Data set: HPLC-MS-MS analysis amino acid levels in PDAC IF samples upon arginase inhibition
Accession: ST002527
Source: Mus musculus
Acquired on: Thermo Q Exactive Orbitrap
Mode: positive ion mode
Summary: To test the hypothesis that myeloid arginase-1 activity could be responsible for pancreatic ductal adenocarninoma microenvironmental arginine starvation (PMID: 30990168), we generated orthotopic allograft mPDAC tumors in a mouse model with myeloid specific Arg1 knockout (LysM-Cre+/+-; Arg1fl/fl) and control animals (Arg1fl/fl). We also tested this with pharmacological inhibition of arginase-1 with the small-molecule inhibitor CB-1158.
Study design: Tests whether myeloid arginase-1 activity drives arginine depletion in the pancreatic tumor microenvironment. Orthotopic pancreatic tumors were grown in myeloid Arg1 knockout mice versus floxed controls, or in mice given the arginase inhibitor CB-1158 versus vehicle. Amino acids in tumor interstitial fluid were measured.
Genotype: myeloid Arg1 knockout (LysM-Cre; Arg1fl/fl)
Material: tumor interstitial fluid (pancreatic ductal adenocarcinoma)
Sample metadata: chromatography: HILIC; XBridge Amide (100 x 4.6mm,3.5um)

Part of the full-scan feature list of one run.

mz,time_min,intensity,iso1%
251.077,6.40,5.0e4,-
317.210,6.40,4.4e4,-
150.055,6.40,4.0e4,-
289.033,6.40,3.4e4,-
280.096,6.40,3.3e4,-
208.064,6.43,2.8e5,-
240.065,6.43,2.6e5,-
206.077,6.43,2.5e5,-
218.033,6.43,2.2e5,-
239.175,6.43,1.8e5,-
212.071,6.43,1.7e5,-
225.072,6.43,1.3e5,-
339.275,6.43,1.3e5,-
166.051,6.43,1.2e5,-
245.099,6.43,1.1e5,-
372.285,6.43,1.0e5,-
247.107,6.43,1.0e5,-
224.088,6.43,8.0e4,-
261.073,6.43,7.1e4,-
182.026,6.43,6.5e4,-
274.201,6.43,5.9e4,-
430.338,6.43,5.1e4,-
214.963,6.43,5.1e4,-
158.996,6.43,4.1e4,-
124.024,6.43,4.1e4,-
245.042,6.43,4.0e4,-
208.075,6.43,4.0e4,-
217.049,6.43,3.9e4,-
418.175,6.43,3.3e4,-
223.052,6.43,3.2e4,-
167.074,6.43,3.2e4,-
203.032,6.43,3.2e4,-
223.117,6.43,3.1e4,-
199.001,6.45,4.3e5,-
183.061,6.45,2.1e5,-
158.012,6.45,1.9e5,-
297.991,6.45,1.8e5,-
380.255,6.45,9.7e4,-
429.318,6.45,8.4e4,-
209.165,6.45,5.8e4,-
206.027,6.45,5.3e4,-
323.039,6.45,4.7e4,-
197.960,6.45,4.2e4,-
316.920,6.45,3.6e4,-
215.931,6.45,3.3e4,-
270.884,6.45,2.9e4,-
150.058,6.47,4.8e5,-
278.955,6.47,4.8e5,-
196.952,6.47,4.2e5,-
218.943,6.47,4.1e5,-
294.929,6.47,3.7e5,-
188.014,6.47,2.9e5,15
163.133,6.47,2.3e5,-
185.021,6.47,2.0e5,-
265.179,6.47,1.8e5,-
234.917,6.47,1.8e5,-
172.040,6.47,1.7e5,-
339.017,6.47,1.7e5,-
262.982,6.47,1.6e5,-
213.934,6.47,9.4e4,-
360.958,6.47,8.2e4,-
86.060,6.47,8.1e4,-
376.932,6.47,7.7e4,-
184.045,6.47,7.4e4,-
98.975,6.47,7.2e4,-
354.941,6.47,6.9e4,-
296.927,6.47,6.7e4,-
300.946,6.47,5.9e4,-
338.967,6.47,4.2e4,-
256.973,6.47,3.6e4,-
254.961,6.47,3.5e4,-
204.016,6.47,3.5e4,-
238.987,6.47,3.3e4,-
154.159,6.47,3.2e4,-
426.321,6.50,7.9e5,25
104.992,6.50,7.2e5,-
208.111,6.50,3.5e5,-
145.097,6.50,3.1e5,-
128.070,6.50,3.0e5,-
202.969,6.50,2.8e5,-
146.019,6.50,2.0e5,-
114.893,6.50,1.9e5,-
200.996,6.50,1.6e5,-
136.112,6.50,1.1e5,-
316.234,6.50,8.9e4,-
260.044,6.50,7.8e4,-
122.964,6.50,7.6e4,-
330.227,6.50,7.6e4,-
456.331,6.50,6.7e4,-
220.941,6.50,6.1e4,-
180.159,6.50,5.6e4,-
259.060,6.50,5.2e4,-
186.112,6.50,3.5e4,-
112.896,6.52,7.1e5,-
379.127,6.52,5.2e5,13
396.154,6.52,2.4e5,-
417.083,6.52,1.5e5,-
401.109,6.52,9.4e4,-
153.138,6.52,9.1e4,-
170.111,6.52,6.5e4,-
146.158,6.52,5.3e4,-
140.143,6.52,4.7e4,-
225.033,6.52,4.5e4,-
186.148,6.52,4.1e4,-
202.086,6.52,3.9e4,-
296.137,6.52,3.6e4,-
154.123,6.54,7.3e5,10
172.147,6.54,6.1e5,6
167.079,6.54,4.9e5,-
256.984,6.54,1.7e5,-
179.008,6.54,6.0e4,-
146.170,6.54,5.8e4,-
185.051,6.54,5.6e4,-
394.342,6.54,4.3e4,-
195.135,6.54,3.9e4,-
314.243,6.54,3.9e4,-
328.211,6.54,3.3e4,-
249.922,6.54,2.9e4,-
123.092,6.54,2.9e4,-
337.144,6.54,2.8e4,-
60.045,6.57,5.8e5,-
154.097,6.57,4.7e5,-
184.056,6.57,4.4e5,11
267.206,6.57,1.8e5,-
217.016,6.57,1.1e5,-
184.181,6.57,1.0e5,-
225.083,6.57,9.8e4,-
288.178,6.57,8.8e4,-
142.159,6.57,8.5e4,-
314.280,6.57,8.0e4,-
265.974,6.57,7.5e4,-
130.142,6.57,6.9e4,-
272.185,6.57,6.3e4,-
232.940,6.57,5.6e4,-
83.063,6.57,5.2e4,-
481.203,6.57,5.2e4,-
175.989,6.57,5.2e4,-
284.185,6.57,4.9e4,-
259.071,6.57,4.7e4,-
291.049,6.57,4.4e4,-
219.005,6.57,4.3e4,-
194.982,6.57,4.1e4,-
75.056,6.57,4.0e4,-
372.296,6.57,4.0e4,-
356.363,6.57,3.9e4,-
196.992,6.57,3.5e4,-
465.260,6.57,3.3e4,-
149.071,6.57,3.1e4,-
219.013,6.57,2.9e4,-
159.007,6.59,4.0e5,-
170.092,6.59,3.8e5,-
223.273,6.59,3.3e5,11
219.029,6.59,2.6e5,-
236.022,6.59,2.3e5,-
227.223,6.59,2.2e5,-
218.045,6.59,2.1e5,-
298.141,6.59,2.0e5,-
194.995,6.59,1.4e5,-
240.003,6.59,1.2e5,-
282.167,6.59,1.1e5,-
255.977,6.59,1.1e5,-
204.027,6.59,9.9e4,-
277.104,6.59,7.6e4,-
286.248,6.59,7.1e4,-
141.138,6.59,6.9e4,-
140.082,6.59,6.8e4,-
437.177,6.59,6.5e4,-
284.979,6.59,6.0e4,-
113.071,6.59,5.6e4,-
192.231,6.59,5.4e4,-
319.071,6.59,5.3e4,-
331.988,6.59,5.1e4,-
321.130,6.59,5.0e4,-
222.267,6.59,4.5e4,-
177.018,6.59,4.4e4,-
174.013,6.59,4.4e4,-
201.031,6.59,4.0e4,-
365.156,6.59,3.9e4,-
75.092,6.59,3.7e4,-
184.108,6.59,3.4e4,-
115.123,6.59,3.3e4,-
266.151,6.59,3.1e4,-
100.526,6.62,1.9e5,-
181.039,6.62,1.9e5,-
139.018,6.62,1.9e5,-
100.029,6.62,1.5e5,-
244.089,6.62,1.3e5,-
190.144,6.62,1.0e5,-
112.038,6.62,9.0e4,-
179.103,6.62,8.0e4,-
121.541,6.62,7.8e4,-
169.058,6.62,7.7e4,-
321.059,6.62,7.1e4,-
94.930,6.62,6.8e4,-
274.933,6.62,6.7e4,-
183.149,6.62,5.9e4,-
73.076,6.62,5.2e4,-
111.039,6.62,4.7e4,-
258.959,6.62,4.2e4,-
122.547,6.62,4.0e4,-
